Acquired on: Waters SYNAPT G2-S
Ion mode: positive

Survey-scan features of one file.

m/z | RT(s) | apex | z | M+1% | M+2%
393.075 | 974 | 4.4e2 | - | - | -
410.050 | 975 | 5.6e2 | - | - | -
338.079 | 975 | 7.6e2 | - | - | -
354.153 | 978 | 4.8e2 | 1 | 30 | -
137.005 | 978 | 5.0e2 | - | - | -
233.095 | 978 | 4.1e2 | - | - | -
62.990 | 979 | 4.8e2 | - | - | -
136.011 | 980 | 6.4e2 | - | - | -
161.058 | 980 | 5.8e2 | - | - | -
262.057 | 980 | 5.2e2 | - | - | -
132.016 | 980 | 4.2e2 | - | - | -
248.676 | 980 | 4.1e2 | - | - | -
350.101 | 981 | 4.3e2 | - | - | -
295.122 | 981 | 4.4e2 | - | - | -
214.084 | 981 | 4.9e2 | - | - | -
442.154 | 983 | 3.8e2 | - | - | -
239.054 | 984 | 6.6e2 | - | - | -
338.078 | 984 | 5.2e2 | - | - | -
132.014 | 984 | 4.3e2 | - | - | -
238.018 | 984 | 5.5e2 | - | - | -
233.045 | 984 | 5.4e2 | - | - | -
62.990 | 984 | 4.1e2 | - | - | -
237.056 | 985 | 5.0e2 | - | - | -
263.049 | 985 | 3.8e2 | - | - | -
251.018 | 985 | 6.0e2 | - | - | -
333.321 | 985 | 5.7e2 | - | - | -
107.014 | 985 | 4.0e2 | - | - | -
338.161 | 986 | 5.8e2 | - | - | -
332.151 | 988 | 4.1e2 | - | - | -
133.029 | 989 | 7.6e2 | - | - | -
377.204 | 990 | 4.3e2 | - | - | -
238.021 | 990 | 4.6e2 | - | - | -
347.169 | 990 | 4.5e2 | - | - | -
219.007 | 991 | 6.7e2 | - | - | -
161.048 | 991 | 4.6e2 | - | - | -
794.678 | 992 | 4.2e2 | - | - | -
178.057 | 993 | 4.3e2 | - | - | -
251.021 | 993 | 4.0e2 | - | - | -
136.011 | 994 | 8.0e2 | - | - | -
194.972 | 994 | 8.0e2 | - | - | -
117.999 | 994 | 5.8e2 | - | - | -
161.058 | 994 | 5.7e2 | - | - | -
192.069 | 994 | 4.2e2 | - | - | -
337.080 | 995 | 7.2e2 | - | - | -
768.666 | 995 | 5.4e2 | - | - | -
347.167 | 995 | 6.0e2 | - | - | -
792.659 | 995 | 4.4e2 | - | - | -
780.658 | 995 | 4.2e2 | - | - | -
251.066 | 995 | 3.9e2 | - | - | -
350.103 | 996 | 4.5e2 | - | - | -
213.090 | 996 | 5.6e2 | - | - | -
161.056 | 996 | 5.9e2 | - | - | -
809.701 | 996 | 3.9e2 | - | - | -
79.984 | 997 | 4.4e2 | - | - | -
354.156 | 997 | 5.7e2 | - | - | -
333.324 | 997 | 5.2e2 | - | - | -
237.049 | 998 | 5.5e2 | - | - | -
766.656 | 998 | 5.2e2 | - | - | -
363.190 | 998 | 4.6e2 | - | - | -
792.665 | 998 | 7.3e2 | - | - | -
780.669 | 998 | 5.7e2 | - | - | -
161.046 | 998 | 4.4e2 | - | - | -
409.051 | 998 | 3.8e2 | - | - | -
263.050 | 999 | 4.0e2 | - | - | -
411.097 | 1001 | 6.3e2 | - | - | -
219.007 | 1002 | 6.4e2 | - | - | -
332.153 | 1003 | 3.9e2 | - | - | -
147.044 | 1003 | 4.6e2 | - | - | -
810.716 | 1003 | 4.4e2 | - | - | -
818.682 | 1003 | 5.3e2 | - | - | -
781.669 | 1003 | 4.5e2 | - | - | -
820.709 | 1003 | 4.3e2 | - | - | -
178.054 | 1003 | 4.2e2 | - | - | -
835.718 | 1003 | 3.8e2 | - | - | -
872.729 | 1003 | 4.0e2 | - | - | -
876.756 | 1003 | 3.9e2 | - | - | -
792.669 | 1003 | 5.3e2 | 1 | 74 | -
807.682 | 1004 | 6.4e2 | - | - | -
334.169 | 1004 | 5.0e2 | - | - | -
806.687 | 1004 | 6.4e2 | - | - | -
896.720 | 1004 | 5.3e2 | - | - | -
754.650 | 1004 | 4.5e2 | - | - | -
821.704 | 1004 | 4.5e2 | - | - | -
79.054 | 1004 | 3.9e2 | - | - | -
341.206 | 1004 | 4.6e2 | - | - | -
332.148 | 1004 | 4.2e2 | - | - | -
849.736 | 1004 | 4.0e2 | - | - | -
870.697 | 1005 | 4.8e2 | - | - | -
549.462 | 1005 | 4.2e2 | - | - | -
780.669 | 1005 | 7.1e2 | - | - | -
551.605 | 1005 | 4.3e2 | - | - | -
821.697 | 1005 | 7.5e2 | - | - | -
780.673 | 1005 | 5.5e2 | - | - | -
367.224 | 1005 | 3.9e2 | - | - | -
364.175 | 1005 | 7.8e2 | - | - | -
754.658 | 1005 | 5.2e2 | - | - | -
473.377 | 1005 | 4.9e2 | - | - | -
824.711 | 1005 | 4.9e2 | - | - | -
317.075 | 1005 | 4.0e2 | - | - | -
381.123 | 1006 | 4.2e2 | - | - | -
898.724 | 1006 | 6.5e2 | - | - | -
136.009 | 1006 | 7.2e2 | - | - | -
161.055 | 1006 | 5.0e2 | - | - | -
796.708 | 1006 | 4.7e2 | - | - | -
137.005 | 1006 | 4.0e2 | - | - | -
896.735 | 1006 | 4.0e2 | - | - | -
850.752 | 1006 | 3.8e2 | - | - | -
71.049 | 1007 | 7.8e2 | - | - | -
781.674 | 1007 | 4.4e2 | - | - | -
263.051 | 1007 | 4.1e2 | - | - | -
792.674 | 1008 | 7.3e2 | - | - | -
823.708 | 1008 | 5.6e2 | - | - | -
132.014 | 1008 | 4.2e2 | - | - | -
849.725 | 1008 | 6.4e2 | 1 | 66 | -
523.449 | 1008 | 5.2e2 | - | - | -
832.690 | 1008 | 4.9e2 | - | - | -
797.698 | 1008 | 6.0e2 | - | - | -
834.722 | 1008 | 5.5e2 | - | - | -
835.714 | 1009 | 6.9e2 | - | - | -
862.728 | 1009 | 5.2e2 | - | - | -
809.693 | 1009 | 5.7e2 | - | - | -
863.743 | 1009 | 3.9e2 | 1 | 57 | -
150.109 | 1010 | 5.7e2 | - | - | -
899.727 | 1010 | 4.1e2 | - | - | -
795.699 | 1010 | 3.9e2 | - | - | -
874.732 | 1011 | 7.6e2 | - | - | -
156.958 | 1011 | 7.6e2 | - | - | -
780.671 | 1011 | 6.4e2 | - | - | -
334.166 | 1011 | 6.4e2 | - | - | -
769.673 | 1011 | 6.3e2 | - | - | -
332.151 | 1011 | 3.9e2 | - | - | -
161.057 | 1011 | 5.5e2 | - | - | -
263.050 | 1011 | 5.5e2 | - | - | -
348.162 | 1011 | 4.1e2 | - | - | -
473.378 | 1011 | 3.8e2 | - | - | -
806.687 | 1011 | 7.9e2 | - | - | -
388.128 | 1011 | 5.8e2 | - | - | -
350.101 | 1011 | 4.9e2 | - | - | -
850.739 | 1012 | 7.8e2 | - | - | -
551.608 | 1012 | 6.5e2 | - | - | -
427.060 | 1012 | 4.6e2 | - | - | -
782.692 | 1013 | 6.5e2 | - | - | -
862.739 | 1013 | 4.7e2 | - | - | -
549.457 | 1013 | 4.1e2 | - | - | -
161.043 | 1013 | 6.9e2 | - | - | -
847.715 | 1013 | 5.3e2 | - | - | -
825.736 | 1013 | 4.6e2 | - | - | -
213.090 | 1013 | 4.0e2 | - | - | -
851.738 | 1013 | 3.9e2 | - | - | -
899.740 | 1013 | 7.7e2 | - | - | -
900.753 | 1013 | 7.5e2 | - | - | -
872.726 | 1013 | 6.2e2 | 1 | 62 | -
285.324 | 1013 | 5.0e2 | - | - | -
333.322 | 1015 | 7.8e2 | - | - | -
797.702 | 1015 | 7.0e2 | - | - | -
875.746 | 1015 | 6.0e2 | - | - | -
551.476 | 1015 | 7.4e2 | 1 | 28 | -
101.004 | 1015 | 4.8e2 | - | - | -
900.769 | 1015 | 4.0e2 | - | - | -
654.216 | 1016 | 6.6e2 | - | - | -
796.703 | 1016 | 6.3e2 | - | - | -
834.712 | 1017 | 7.2e2 | - | - | -
149.023 | 1017 | 5.1e2 | - | - | -
219.007 | 1017 | 4.2e2 | - | - | -
281.141 | 1018 | 4.9e2 | - | - | -
161.042 | 1018 | 7.6e2 | - | - | -
783.687 | 1018 | 4.2e2 | - | - | -
901.756 | 1019 | 3.8e2 | - | - | -
236.055 | 1020 | 5.1e2 | - | - | -
262.051 | 1020 | 7.7e2 | - | - | -
333.322 | 1020 | 6.6e2 | - | - | -
898.739 | 1020 | 4.9e2 | - | - | -
863.737 | 1020 | 6.2e2 | 1 | 50 | -
809.699 | 1020 | 4.6e2 | - | - | -
250.071 | 1020 | 4.4e2 | - | - | -
263.050 | 1021 | 4.1e2 | - | - | -
837.728 | 1021 | 5.1e2 | - | - | -
281.142 | 1022 | 5.2e2 | - | - | -
838.735 | 1022 | 4.7e2 | 1 | 67 | -
836.737 | 1023 | 6.0e2 | - | - | -
850.748 | 1024 | 6.1e2 | - | - | -
473.379 | 1024 | 4.3e2 | - | - | -
360.352 | 1024 | 4.4e2 | - | - | -
797.702 | 1025 | 4.8e2 | - | - | -
837.735 | 1025 | 4.6e2 | - | - | -
136.011 | 1025 | 4.0e2 | - | - | -
838.747 | 1025 | 6.1e2 | - | - | -
825.736 | 1026 | 5.4e2 | - | - | -
161.056 | 1026 | 4.4e2 | - | - | -
333.323 | 1026 | 7.7e2 | 1 | 11 | -
837.725 | 1028 | 6.1e2 | - | - | -
834.706 | 1028 | 4.9e2 | - | - | -
836.734 | 1030 | 6.1e2 | - | - | -
820.695 | 1030 | 4.4e2 | - | - | -
347.167 | 1031 | 6.2e2 | - | - | -
156.959 | 1031 | 7.9e2 | - | - | -
782.677 | 1031 | 4.1e2 | - | - | -
900.753 | 1031 | 6.7e2 | 1 | 64 | -
577.496 | 1031 | 5.4e2 | - | - | -
161.056 | 1031 | 4.3e2 | - | - | -
361.079 | 1031 | 3.9e2 | - | - | -
811.716 | 1032 | 8.0e2 | - | - | -
808.701 | 1032 | 5.2e2 | - | - | -
874.753 | 1032 | 4.8e2 | - | - | -
877.772 | 1032 | 4.6e2 | - | - | -
655.223 | 1032 | 4.1e2 | - | - | -
161.046 | 1033 | 7.0e2 | - | - | -
946.785 | 1034 | 4.0e2 | - | - | -
137.004 | 1034 | 4.1e2 | - | - | -
852.749 | 1034 | 6.7e2 | - | - | -
862.742 | 1034 | 6.7e2 | - | - | -
353.098 | 1034 | 5.0e2 | - | - | -
864.755 | 1035 | 5.4e2 | 1 | 52 | 50
338.087 | 1035 | 3.8e2 | - | - | -
849.730 | 1035 | 7.2e2 | - | - | -
250.069 | 1035 | 5.9e2 | - | - | -
864.763 | 1035 | 4.4e2 | - | - | -
848.716 | 1036 | 7.2e2 | - | - | -
551.481 | 1036 | 6.4e2 | - | - | -
904.791 | 1036 | 5.1e2 | - | - | -
946.770 | 1036 | 4.1e2 | - | - | -
219.080 | 1037 | 4.3e2 | - | - | -
863.746 | 1037 | 5.7e2 | - | - | -
443.167 | 1037 | 5.0e2 | - | - | -
395.044 | 1037 | 4.0e2 | - | - | -
347.169 | 1037 | 8.0e2 | - | - | -
904.779 | 1038 | 5.8e2 | - | - | -
456.177 | 1038 | 5.5e2 | - | - | -
251.065 | 1038 | 4.3e2 | - | - | -
823.720 | 1038 | 7.6e2 | - | - | -
411.094 | 1038 | 6.8e2 | - | - | -
811.721 | 1038 | 5.8e2 | - | - | -
875.746 | 1038 | 5.6e2 | - | - | -
133.061 | 1038 | 4.5e2 | - | - | -
214.086 | 1038 | 4.3e2 | - | - | -
280.129 | 1038 | 4.1e2 | - | - | -
237.050 | 1038 | 5.1e2 | - | - | -
808.702 | 1038 | 4.6e2 | - | - | -
796.708 | 1038 | 4.0e2 | 1 | 75 | -
293.041 | 1038 | 3.8e2 | - | - | -
317.075 | 1040 | 5.3e2 | - | - | -
178.055 | 1044 | 6.3e2 | - | - | -
257.125 | 1044 | 3.8e2 | - | - | -
903.773 | 1045 | 7.5e2 | - | - | -
180.993 | 1045 | 6.0e2 | - | - | -
903.784 | 1046 | 6.6e2 | - | - | -
321.135 | 1046 | 4.2e2 | - | - | -
304.289 | 1046 | 4.0e2 | - | - | -
237.051 | 1046 | 7.0e2 | - | - | -
377.206 | 1046 | 4.3e2 | - | - | -
101.004 | 1047 | 7.4e2 | - | - | -
388.132 | 1047 | 6.3e2 | - | - | -
237.048 | 1047 | 5.2e2 | - | - | -
79.984 | 1047 | 4.1e2 | - | - | -
117.999 | 1047 | 4.7e2 | - | - | -
231.103 | 1047 | 4.3e2 | - | - | -
161.057 | 1047 | 3.9e2 | - | - | -
367.222 | 1047 | 3.8e2 | - | - | -
389.114 | 1048 | 4.4e2 | - | - | -
848.734 | 1048 | 5.1e2 | - | - | -
308.152 | 1048 | 4.3e2 | - | - | -
379.187 | 1048 | 4.0e2 | - | - | -
946.779 | 1050 | 5.9e2 | - | - | -
361.175 | 1050 | 4.5e2 | - | - | -
137.004 | 1051 | 7.0e2 | - | - | -
298.138 | 1051 | 4.8e2 | - | - | -
577.497 | 1051 | 4.7e2 | - | - | -
565.492 | 1051 | 4.6e2 | - | - | -
192.070 | 1052 | 5.4e2 | - | - | -
340.177 | 1052 | 5.3e2 | - | - | -
906.797 | 1052 | 4.8e2 | - | - | -
293.041 | 1052 | 4.8e2 | - | - | -
904.794 | 1052 | 4.8e2 | - | - | -
866.764 | 1052 | 4.7e2 | 2 | 114 | -
862.742 | 1052 | 4.3e2 | 1 | 63 | -
603.508 | 1052 | 3.8e2 | - | - | -
839.745 | 1052 | 8.0e2 | - | - | -
332.150 | 1052 | 6.4e2 | - | - | -
813.752 | 1052 | 5.1e2 | - | - | -
361.351 | 1052 | 4.3e2 | - | - | -
179.049 | 1052 | 4.7e2 | - | - | -
407.215 | 1052 | 3.8e2 | - | - | -
238.018 | 1052 | 7.1e2 | - | - | -
838.736 | 1052 | 7.1e2 | - | - | -
868.278 | 1052 | 4.4e2 | - | - | -
852.737 | 1052 | 3.8e2 | - | - | -
551.476 | 1053 | 6.6e2 | - | - | -
879.777 | 1053 | 6.0e2 | - | - | -
325.130 | 1053 | 5.9e2 | - | - | -
132.099 | 1053 | 5.4e2 | - | - | -
920.282 | 1053 | 4.7e2 | 1 | 83 | -
946.280 | 1053 | 4.5e2 | - | - | -
177.069 | 1053 | 4.5e2 | - | - | -
427.060 | 1053 | 4.4e2 | - | - | -
171.144 | 1053 | 4.2e2 | - | - | -
975.268 | 1053 | 4.0e2 | - | - | -
822.701 | 1054 | 4.1e2 | - | - | -
814.249 | 1054 | 4.5e2 | - | - | -
214.083 | 1058 | 5.1e2 | - | - | -
132.015 | 1059 | 5.8e2 | - | - | -
192.069 | 1059 | 5.5e2 | - | - | -
250.996 | 1059 | 4.6e2 | - | - | -
317.078 | 1061 | 4.9e2 | - | - | -
877.771 | 1061 | 4.7e2 | - | - | -
338.092 | 1061 | 3.8e2 | - | - | -
177.071 | 1062 | 5.7e2 | - | - | -
332.151 | 1062 | 4.4e2 | - | - | -
837.731 | 1062 | 3.8e2 | - | - | -
867.270 | 1062 | 7.6e2 | - | - | -
840.749 | 1062 | 5.1e2 | - | - | -
268.254 | 1062 | 4.9e2 | - | - | -
74.060 | 1062 | 4.5e2 | - | - | -
841.742 | 1062 | 4.2e2 | - | - | -
787.244 | 1062 | 3.8e2 | - | - | -
820.693 | 1063 | 5.2e2 | 1 | 34 | -
325.182 | 1063 | 3.8e2 | - | - | -
920.272 | 1063 | 6.5e2 | - | - | -
876.745 | 1063 | 5.1e2 | - | - | -
948.270 | 1063 | 5.0e2 | - | - | -
865.766 | 1063 | 3.8e2 | - | - | -
363.190 | 1064 | 7.1e2 | - | - | -
322.146 | 1064 | 4.1e2 | - | - | -
388.131 | 1065 | 7.3e2 | - | - | -
293.039 | 1065 | 6.8e2 | - | - | -
852.760 | 1065 | 6.8e2 | - | - | -
62.990 | 1065 | 6.0e2 | - | - | -
810.714 | 1065 | 6.0e2 | 1 | 49 | -
269.107 | 1065 | 5.5e2 | - | - | -
377.206 | 1065 | 5.2e2 | - | - | -
880.786 | 1065 | 4.6e2 | - | - | -
425.132 | 1066 | 7.1e2 | - | - | -
668.230 | 1066 | 6.6e2 | 1 | 27 | -
395.047 | 1066 | 4.6e2 | - | - | -
657.219 | 1066 | 4.2e2 | - | - | -
782.679 | 1066 | 4.0e2 | - | - | -
898.731 | 1066 | 3.9e2 | - | - | -
389.204 | 1066 | 3.9e2 | - | - | -
814.241 | 1066 | 7.5e2 | - | - | -
1080.307 | 1066 | 6.1e2 | 2 | 72 | -
1106.803 | 1066 | 5.0e2 | 1 | 62 | -
354.155 | 1066 | 7.9e2 | - | - | -
947.781 | 1066 | 6.3e2 | - | - | -
921.276 | 1066 | 6.3e2 | - | - | -
255.028 | 1066 | 3.9e2 | - | - | -
814.744 | 1068 | 6.8e2 | - | - | -
170.125 | 1068 | 5.4e2 | - | - | -
945.776 | 1068 | 4.8e2 | 2 | 103 | -
308.153 | 1070 | 5.7e2 | - | - | -
214.085 | 1072 | 6.8e2 | - | - | -
656.224 | 1072 | 4.8e2 | - | - | -
656.214 | 1073 | 7.7e2 | - | - | -
948.773 | 1073 | 4.4e2 | - | - | -
246.070 | 1074 | 3.8e2 | - | - | -
551.606 | 1074 | 7.8e2 | - | - | -
256.127 | 1074 | 5.9e2 | - | - | -
904.790 | 1074 | 5.0e2 | - | - | -
325.131 | 1074 | 4.8e2 | - | - | -
902.765 | 1074 | 6.0e2 | - | - | -
975.277 | 1074 | 4.1e2 | - | - | -
841.247 | 1074 | 3.8e2 | - | - | -
813.745 | 1075 | 7.2e2 | 2 | 105 | -
88.075 | 1075 | 6.7e2 | - | - | -
169.140 | 1075 | 4.9e2 | - | - | -
321.137 | 1075 | 4.0e2 | - | - | -
152.114 | 1075 | 4.0e2 | - | - | -
1133.808 | 1075 | 3.9e2 | - | - | -
231.098 | 1076 | 6.8e2 | - | - | -
876.758 | 1076 | 6.6e2 | - | - | -
280.129 | 1076 | 5.0e2 | - | - | -
325.185 | 1076 | 4.9e2 | - | - | -
348.164 | 1076 | 4.1e2 | - | - | -
256.113 | 1076 | 4.1e2 | - | - | -
868.267 | 1076 | 4.9e2 | - | - | -
948.270 | 1076 | 4.6e2 | - | - | -
820.702 | 1076 | 4.2e2 | 1 | 53 | -
973.777 | 1076 | 3.8e2 | 2 | 118 | -
79.054 | 1076 | 7.5e2 | - | - | -
920.771 | 1076 | 7.3e2 | - | - | -
233.076 | 1076 | 6.7e2 | - | - | -
906.806 | 1076 | 5.1e2 | - | - | -
282.142 | 1076 | 4.6e2 | - | - | -
892.784 | 1076 | 4.5e2 | - | - | -
124.085 | 1076 | 6.7e2 | - | - | -
255.027 | 1076 | 6.6e2 | - | - | -
974.272 | 1076 | 6.6e2 | - | - | -
823.716 | 1076 | 4.7e2 | - | - | -
89.005 | 1076 | 4.1e2 | - | - | -
343.282 | 1077 | 8.0e2 | - | - | -
919.275 | 1077 | 7.1e2 | 1 | 69 | -
256.130 | 1077 | 7.0e2 | - | - | -
107.015 | 1077 | 5.0e2 | - | - | -
877.761 | 1077 | 4.7e2 | - | - | -
853.755 | 1077 | 4.1e2 | - | - | -
365.207 | 1078 | 6.8e2 | - | - | -
836.721 | 1078 | 4.9e2 | - | - | -
120.010 | 1078 | 4.5e2 | - | - | -
867.268 | 1079 | 5.9e2 | - | - | -
407.216 | 1079 | 4.6e2 | - | - | -
171.156 | 1079 | 4.4e2 | - | - | -
972.780 | 1079 | 4.1e2 | - | - | -
